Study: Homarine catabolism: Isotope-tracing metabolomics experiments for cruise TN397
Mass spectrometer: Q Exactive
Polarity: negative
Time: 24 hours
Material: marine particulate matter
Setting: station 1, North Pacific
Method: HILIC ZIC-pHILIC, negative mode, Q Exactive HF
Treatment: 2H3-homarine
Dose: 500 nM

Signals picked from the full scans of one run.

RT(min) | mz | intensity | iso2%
0.24 | 112.9846 | 5.5e4 | -
0.24 | 61.9781 | 5.2e4 | -
0.25 | 61.1153 | 2.3e5 | -
0.25 | 178.0727 | 5.1e4 | -
0.27 | 169.0513 | 7.3e4 | -
0.27 | 61.0041 | 6.7e4 | -
0.27 | 201.0891 | 5.4e4 | -
0.27 | 227.0687 | 5.1e4 | -
0.30 | 61.0044 | 8.1e4 | -
0.31 | 114.9352 | 7.5e4 | -
0.33 | 214.0797 | 8.4e4 | -
0.35 | 61.9981 | 1.3e5 | -
0.35 | 61.0270 | 9.6e4 | -
0.36 | 157.0114 | 5.5e4 | -
0.36 | 221.1547 | 5.0e4 | -
0.38 | 213.0889 | 1.0e5 | -
0.38 | 211.0735 | 6.9e4 | -
0.38 | 122.0544 | 5.2e4 | -
0.38 | 117.0200 | 4.9e4 | -
0.41 | 166.0616 | 9.4e4 | -
0.41 | 83.0433 | 5.5e4 | -
0.41 | 112.0030 | 5.4e4 | -
0.41 | 193.0728 | 5.2e4 | -
0.43 | 114.9351 | 7.8e4 | -
0.43 | 300.9796 | 7.2e4 | -
0.47 | 61.0368 | 6.2e4 | -
0.47 | 237.0892 | 5.2e4 | -
0.49 | 76.9869 | 4.2e5 | -
0.49 | 61.0013 | 2.7e5 | -
0.50 | 116.9334 | 5.7e4 | -
0.54 | 187.0732 | 7.0e4 | -
0.55 | 114.9351 | 7.2e4 | -
0.57 | 243.1000 | 5.7e4 | -
0.58 | 92.0260 | 5.7e4 | -
0.58 | 238.1278 | 5.3e4 | -
0.60 | 214.0809 | 1.1e5 | -
0.60 | 66.0166 | 5.5e4 | -
0.61 | 123.0666 | 1.5e5 | -
0.61 | 230.1047 | 5.7e4 | -
0.63 | 80.0243 | 1.1e5 | -
